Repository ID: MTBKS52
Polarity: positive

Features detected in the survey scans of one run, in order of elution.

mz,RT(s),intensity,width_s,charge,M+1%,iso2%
154.962,491,5.1e0,5,-,-,-
144.981,491,5.1e0,4,-,-,-
171.990,492,1.3e1,3,-,-,-
140.990,492,9.1e0,5,-,-,-
259.878,492,4.1e0,5,-,-,-
241.891,492,1.4e1,5,-,-,-
274.854,492,5.1e0,4,-,-,-
101.506,492,4.5e0,3,-,-,-
204.974,493,4.1e0,6,-,-,-
169.979,494,1.8e1,8,-,-,-
145.937,494,1.6e1,4,-,-,-
112.959,494,1.6e1,4,-,-,-
149.956,494,9.1e0,5,-,-,-
146.976,494,6.1e0,4,-,-,-
176.973,495,6.1e0,6,-,-,-
124.960,495,5.1e0,4,-,-,-
109.020,496,4.1e0,6,-,-,-
111.520,496,1.6e1,5,-,-,-
241.896,496,1.4e1,4,-,-,-
111.986,497,2.2e1,7,-,-,-
258.892,497,1.2e1,5,-,-,-
171.994,497,1.7e1,2,-,-,-
391.285,497,8.1e0,4,-,-,-
125.967,497,5.1e0,4,-,-,-
159.969,498,1.6e1,6,-,-,-
117.937,499,1.3e1,4,-,-,-
130.008,499,1.1e1,4,-,-,-
193.172,499,8.2e0,4,-,-,-
117.967,499,5.1e0,5,-,-,-
229.198,500,8.1e0,3,-,-,-
102.035,501,5.1e0,6,-,-,-
169.980,501,2.0e1,8,-,-,-
114.971,502,1.2e1,8,-,-,-
127.968,502,8.1e0,4,-,-,-
114.079,502,5.8e0,3,-,-,-
143.046,502,5.1e0,3,-,-,-
158.003,502,1.6e1,4,-,-,-
149.959,502,7.1e0,5,-,-,-
102.012,503,1.1e1,3,-,-,-
208.941,503,6.1e0,6,-,-,-
171.151,503,4.1e0,3,-,-,-
144.981,503,7.1e0,4,-,-,-
112.520,504,1.2e1,6,-,-,-
145.927,505,1.1e1,3,-,-,-
140.956,505,9.1e0,4,-,-,-
142.975,505,8.1e0,5,-,-,-
159.968,506,1.9e1,15,-,-,-
154.990,506,1.4e1,3,-,-,-
391.277,506,4.1e0,4,-,-,-
140.996,507,1.3e1,4,-,-,-
126.958,507,7.1e0,4,-,-,-
169.976,509,1.8e1,6,-,-,-
114.017,509,5.6e0,5,-,-,-
116.971,509,4.1e0,4,-,-,-
199.980,510,6.1e0,4,-,-,-
154.993,511,1.6e1,4,-,-,-
171.989,513,1.0e1,3,-,-,-
110.520,513,7.1e0,3,-,-,-
124.961,513,5.1e0,5,-,-,-
117.933,513,4.1e0,5,-,-,-
497.293,513,4.3e0,4,-,-,-
111.986,514,2.7e1,3,-,-,-
112.963,514,2.1e1,5,-,-,-
100.014,514,9.1e0,8,-,-,-
101.069,514,5.6e0,5,-,-,-
139.989,514,2.1e1,10,-,-,-
171.994,514,1.5e1,8,-,-,-
258.891,514,1.5e1,4,-,-,-
142.979,514,5.1e0,5,-,-,-
165.982,515,7.1e0,5,-,-,-
100.510,516,3.0e1,4,-,-,-
102.012,516,6.5e0,6,-,-,-
143.958,517,1.3e1,5,-,-,-
113.017,519,1.3e1,13,-,-,-
112.520,520,1.4e1,3,-,-,-
112.958,520,1.4e1,6,-,-,-
130.008,521,9.5e0,12,-,-,-
139.024,521,6.1e0,7,-,-,-
143.966,521,1.8e1,9,-,-,-
117.943,522,7.7e0,4,-,-,-
111.521,523,2.3e1,13,-,-,-
159.970,523,1.9e1,7,-,-,-
112.964,523,1.5e1,6,-,-,-
236.942,523,1.1e1,5,-,-,-
258.891,523,1.0e1,6,-,-,-
102.129,524,5.1e0,3,-,-,-
114.068,524,6.1e0,4,-,-,-
171.994,525,2.1e1,6,-,-,-
139.987,526,2.0e1,10,-,-,-
185.996,527,4.1e0,4,-,-,-
149.944,528,1.1e1,3,-,-,-
144.988,528,5.1e0,4,-,-,-
204.971,528,6.1e0,5,-,-,-
141.964,529,4.2e1,5,-,-,-
129.959,529,5.1e0,4,-,-,-
275.199,529,1.3e1,3,-,-,-
111.983,530,2.1e1,15,-,-,-
159.969,530,1.7e1,5,-,-,-
112.958,530,1.5e1,7,-,-,-
130.010,530,1.2e1,5,-,-,-
184.980,531,1.8e1,13,-,-,-
101.077,531,8.1e0,6,-,-,-
125.961,531,4.1e0,4,-,-,-
110.521,531,6.1e0,7,-,-,-
111.520,533,1.4e1,6,-,-,-
171.996,533,1.5e1,9,-,-,-
102.127,533,5.1e0,8,-,-,-
112.963,535,1.7e1,5,-,-,-
112.517,535,1.1e1,5,-,-,-
101.072,536,7.1e0,4,-,-,-
286.882,537,4.1e0,5,-,-,-
158.009,537,1.8e1,4,-,-,-
140.964,537,1.3e1,3,-,-,-
236.937,537,6.1e0,5,-,-,-
130.004,539,5.1e0,3,-,-,-
184.990,539,1.6e1,5,-,-,-
100.011,539,6.1e0,8,-,-,-
284.906,539,5.1e0,4,-,-,-
128.955,540,4.7e1,7,-,-,-
419.229,540,2.9e1,8,-,-,-
169.982,540,2.3e1,8,-,-,-
102.011,540,9.1e0,3,-,-,-
158.002,540,2.2e1,4,-,-,-
258.889,540,1.3e1,8,-,-,-
111.518,540,1.1e1,4,-,-,-
370.835,540,5.1e0,3,-,-,-
111.523,541,1.5e1,9,-,-,-
121.066,541,3.6e1,7,-,-,-
130.014,541,1.0e1,2,-,-,-
486.108,542,1.9e1,4,-,-,-
281.097,542,1.8e1,5,-,-,-
475.253,542,1.7e1,4,-,-,-
369.176,542,1.2e1,6,-,-,-
139.989,542,2.2e1,10,-,-,-
404.211,543,4.2e1,9,-,-,-
267.122,543,2.7e1,8,-,-,-
466.221,543,2.4e1,6,-,-,-
410.177,543,1.4e1,2,-,-,-
153.982,543,7.1e0,6,-,-,-
187.968,543,6.1e0,6,-,-,-
113.016,543,1.2e1,6,-,-,-
425.136,543,1.2e1,5,-,-,-
112.963,544,1.6e1,5,-,-,-
791.405,544,5.8e0,4,-,-,-
426.134,544,5.1e0,4,-,-,-
171.993,545,2.0e1,7,-,-,-
169.982,545,1.7e1,3,-,-,-
303.884,545,6.5e0,4,-,-,-
111.983,546,2.4e1,9,-,-,-
139.986,546,1.5e1,3,-,-,-
267.128,547,1.6e1,5,-,-,-
165.993,547,9.1e0,6,-,-,-
143.961,548,1.8e1,15,-,-,-
199.989,548,9.1e0,5,-,-,-
146.981,548,5.1e0,5,-,-,-
100.020,548,5.1e0,5,-,-,-
111.522,548,1.5e1,5,-,-,-
156.970,548,1.2e1,3,-,-,-
140.990,549,8.8e0,5,-,-,-
127.960,549,5.1e0,5,-,-,-
140.995,549,1.3e1,8,-,-,-
178.989,549,4.1e0,3,-,-,-
425.140,550,7.4e0,4,-,-,-
184.981,550,1.4e1,3,-,-,-
112.517,550,9.1e0,11,-,-,-
441.082,550,6.1e0,5,-,-,-
141.957,551,3.4e1,7,-,-,-
241.889,551,2.0e1,7,-,-,-
236.941,551,8.1e0,4,-,-,-
102.087,552,6.1e0,5,-,-,-
187.958,552,5.6e0,7,-,-,-
149.022,553,1.0e1,4,-,-,-
171.992,553,1.3e1,2,-,-,-
419.233,554,2.8e1,3,-,-,-
153.993,554,6.5e0,4,-,-,-
105.068,555,2.3e1,4,-,-,-
100.011,555,9.1e0,12,-,-,-
117.956,555,8.1e0,2,-,-,-
105.073,555,2.2e1,5,-,-,-
158.005,556,2.0e1,9,-,-,-
156.968,556,1.8e1,6,-,-,-
128.952,557,4.7e1,16,-,-,-
139.989,557,2.2e1,10,-,-,-
130.010,557,7.1e0,4,-,-,-
176.971,557,5.1e0,3,-,-,-
139.995,558,1.5e1,4,-,-,-
303.888,558,9.4e0,6,-,-,-
138.991,558,4.2e0,5,-,-,-
117.931,561,6.1e0,8,-,-,-
301.887,561,4.1e0,5,-,-,-
112.968,562,1.4e1,8,-,-,-
130.005,562,1.2e1,7,-,-,-
111.984,563,2.6e1,6,-,-,-
153.984,563,7.5e0,7,-,-,-
187.951,564,9.1e0,4,-,-,-
141.961,565,4.2e1,16,-,-,-
236.942,565,1.1e1,7,-,-,-
179.071,565,4.1e0,6,-,-,-
131.974,566,7.1e0,4,-,-,-
187.960,566,6.1e0,6,-,-,-
154.990,567,1.3e1,7,-,-,-
156.970,567,1.3e1,4,-,-,-
114.971,567,8.1e0,4,-,-,-
138.979,567,7.1e0,7,-,-,-
199.988,567,7.1e0,4,-,-,-
144.985,567,4.5e0,3,-,-,-
102.011,567,4.1e0,6,-,-,-
169.982,568,1.3e1,4,-,-,-
146.982,568,7.1e0,3,-,-,-
159.966,569,1.8e1,4,-,-,-
115.966,569,1.7e1,8,-,-,-
316.295,569,6.1e0,3,-,-,-
144.992,570,4.1e0,4,-,-,-
100.511,570,2.4e1,3,-,-,-
112.520,570,1.2e1,10,-,-,-
165.989,570,7.1e0,6,-,-,-
171.989,571,1.3e1,4,-,-,-
129.950,571,4.1e0,3,-,-,-
142.991,571,9.1e0,3,-,-,-
158.003,572,1.7e1,18,-,-,-
130.008,573,1.0e1,4,-,-,-
112.958,574,1.2e1,8,-,-,-
102.034,574,6.1e0,4,-,-,-
114.970,574,1.1e1,2,-,-,-
102.130,574,4.1e0,9,-,-,-
100.509,577,2.5e1,20,-,-,-
143.962,577,2.0e1,2,-,-,-
117.959,577,9.2e0,4,-,-,-
142.965,577,6.1e0,6,-,-,-
101.967,577,4.1e0,4,-,-,-
112.519,579,1.3e1,12,-,-,-
159.965,580,1.7e1,13,-,-,-
113.016,580,1.0e1,7,-,-,-
137.987,580,9.1e0,3,-,-,-
184.980,580,2.4e1,6,-,-,-
115.966,581,2.3e1,4,-,-,-
241.885,581,1.9e1,5,-,-,-
114.077,581,6.1e0,7,-,-,-
199.987,581,5.1e0,5,-,-,-
149.958,581,4.1e0,5,-,-,-
303.895,581,9.1e0,4,-,-,-
953.283,581,7.9e0,4,-,-,-
256.923,581,4.1e0,3,-,-,-
277.223,582,5.1e0,4,-,-,-
141.964,583,4.4e1,10,-,-,-
110.019,583,3.5e1,73,-,-,-
184.987,583,1.9e1,13,-,-,-
130.010,583,1.1e1,6,-,-,-
154.989,584,1.6e1,2,-,-,-
112.961,585,1.7e1,7,-,-,-
146.976,585,7.1e0,3,-,-,-
1178.823,585,4.1e0,4,-,-,-
143.042,585,4.1e0,5,-,-,-
114.017,585,4.1e0,4,-,-,-
111.522,587,2.2e1,17,-,-,-
184.982,587,2.1e1,4,-,-,-
102.129,587,4.1e0,7,-,-,-
100.013,587,1.0e1,3,-,-,-
113.019,587,9.0e0,4,-,-,-
223.988,587,5.1e0,6,-,-,-
944.509,588,1.1e1,4,-,-,-
145.925,588,9.4e0,4,-,-,-
147.958,588,4.1e0,5,-,-,-
953.301,589,7.1e0,3,-,-,-
282.907,589,6.1e0,3,-,-,-
156.964,590,1.3e1,3,-,-,-
158.006,591,1.9e1,10,-,-,-
117.966,591,8.1e0,4,-,-,-
953.497,591,8.1e0,4,-,-,-
115.965,592,2.3e1,4,-,-,-
165.993,592,7.1e0,5,-,-,-
102.008,592,5.1e0,4,-,-,-
129.120,592,4.1e0,3,-,-,-
130.969,593,4.8e1,9,-,-,-
143.960,593,2.3e1,6,-,-,-
183.082,593,1.0e1,6,-,-,-
182.986,594,1.6e1,5,-,-,-
153.984,594,1.1e1,4,-,-,-
303.881,594,9.3e0,4,-,-,-
943.699,594,9.1e0,3,-,-,-
101.073,594,9.1e0,8,-,-,-
287.887,594,4.1e0,5,-,-,-
130.965,595,3.3e1,8,-,-,-
114.967,595,8.1e0,9,-,-,-
236.944,595,5.1e0,5,-,-,-
100.509,595,2.4e1,7,-,-,-
129.961,595,4.1e0,4,-,-,-
1179.619,596,5.1e0,3,-,-,-
159.968,596,1.6e1,5,-,-,-
112.518,596,1.4e1,13,-,-,-
101.508,596,6.1e0,5,-,-,-
130.005,597,1.0e1,3,-,-,-
182.194,597,4.1e0,4,-,-,-
112.964,598,1.6e1,4,-,-,-
113.014,598,1.1e1,7,-,-,-
947.691,598,5.1e0,8,-,-,-
446.258,599,1.1e1,4,-,-,-
943.916,599,5.4e0,4,-,-,-
139.985,599,2.3e1,4,-,-,-
415.210,599,1.8e1,9,-,-,-
182.988,599,1.7e1,4,-,-,-
101.070,600,1.3e1,5,-,-,-
953.331,600,1.0e1,5,-,-,-
114.975,600,9.1e0,3,-,-,-
111.521,600,2.2e1,11,-,-,-
944.480,600,1.0e1,3,-,-,-
953.299,601,8.0e0,3,-,-,-
102.036,601,8.1e0,7,-,-,-
159.969,602,1.6e1,5,-,-,-
140.992,602,1.3e1,6,-,-,-
111.984,602,1.5e1,5,-,-,-
242.884,602,7.1e0,2,-,-,-
110.521,603,9.1e0,7,-,-,-
117.965,603,7.1e0,5,-,-,-
114.014,603,6.1e0,3,-,-,-
110.959,603,4.1e0,4,-,-,-
130.967,603,4.6e1,37,-,-,-
158.006,603,1.6e1,6,-,-,-
114.971,604,1.1e1,6,-,-,-
178.995,604,5.1e0,4,-,-,-
100.507,605,2.1e1,6,-,-,-
127.971,605,4.1e0,8,-,-,-
956.436,606,5.0e0,4,-,-,-
184.986,607,2.5e1,9,-,-,-
154.993,607,1.9e1,14,-,-,-
113.015,607,1.2e1,13,-,-,-
303.881,607,7.3e0,6,-,-,-
101.067,607,7.1e0,5,-,-,-
131.968,607,4.4e0,3,-,-,-
100.014,607,7.1e0,8,-,-,-
102.031,607,7.1e0,5,-,-,-
124.953,607,4.6e0,4,-,-,-
113.963,608,4.9e1,7,-,-,-
1180.137,608,4.1e0,4,-,-,-
111.984,609,1.7e1,4,-,-,-
261.217,609,8.1e0,4,-,-,-
100.009,609,5.1e0,6,-,-,-
446.262,609,4.1e0,4,-,-,-
137.976,610,5.1e0,6,-,-,-
497.304,610,2.5e1,8,-,-,-
130.008,610,9.1e0,4,-,-,-
223.991,611,8.1e0,4,-,-,-
694.405,611,2.4e1,7,-,-,-
159.965,611,1.6e1,6,-,-,-
102.507,612,4.1e0,3,-,-,-
117.961,612,1.1e1,5,-,-,-
659.364,613,2.1e1,4,-,-,-
112.963,613,1.0e1,5,-,-,-
112.516,613,1.3e1,6,-,-,-
171.996,613,1.3e1,5,-,-,-
700.371,614,6.1e0,3,-,-,-
127.968,614,5.1e0,6,-,-,-
178.987,614,5.1e0,5,-,-,-
695.387,615,1.0e1,4,-,-,-
111.119,615,5.1e0,3,-,-,-
141.961,615,4.6e1,23,-,-,-
110.019,616,3.8e1,31,-,-,-
139.989,616,3.2e1,4,-,-,-
111.520,616,2.2e1,22,-,-,-
346.297,616,2.0e1,9,-,-,-
182.983,616,1.3e1,5,-,-,-
141.962,616,5.0e1,35,-,-,-
161.975,616,5.1e0,4,-,-,-
115.965,617,2.4e1,3,-,-,-
101.510,617,5.9e0,4,-,-,-
114.073,617,5.1e0,5,-,-,-
660.359,617,9.7e0,6,-,-,-
102.128,618,4.5e0,6,-,-,-
476.279,618,2.7e1,5,-,-,-
151.985,618,4.1e0,4,-,-,-
113.963,619,4.7e1,4,-,-,-
695.396,619,6.1e0,4,-,-,-
367.635,619,4.5e0,3,-,-,-
519.326,619,3.9e1,10,-,-,-
102.033,619,8.1e0,3,-,-,-
113.518,619,4.1e0,3,-,-,-
186.959,620,4.6e1,5,-,-,-
101.505,621,9.1e0,3,-,-,-
102.008,621,4.1e0,5,-,-,-
476.283,621,2.4e1,5,-,-,-
659.371,622,1.2e1,4,-,-,-
159.966,622,1.1e1,6,-,-,-
360.309,622,1.1e1,8,-,-,-
100.009,622,7.1e0,4,-,-,-
492.262,622,8.1e0,5,-,-,-
111.122,622,7.4e0,4,-,-,-
102.131,622,6.1e0,4,-,-,-
108.964,622,4.1e0,6,-,-,-
101.070,623,7.1e0,4,-,-,-
153.982,623,8.1e0,4,-,-,-
337.240,624,1.7e1,6,-,-,-
130.969,625,3.9e1,9,-,-,-
126.965,625,7.1e0,5,-,-,-
694.401,626,4.8e1,3,-,-,-
366.151,626,1.6e1,7,-,-,-
160.983,626,5.7e0,3,-,-,-
102.028,626,5.1e0,3,-,-,-
114.020,626,6.1e0,4,-,-,-
731.293,627,3.2e1,7,-,-,-
659.352,627,2.8e1,5,-,-,-
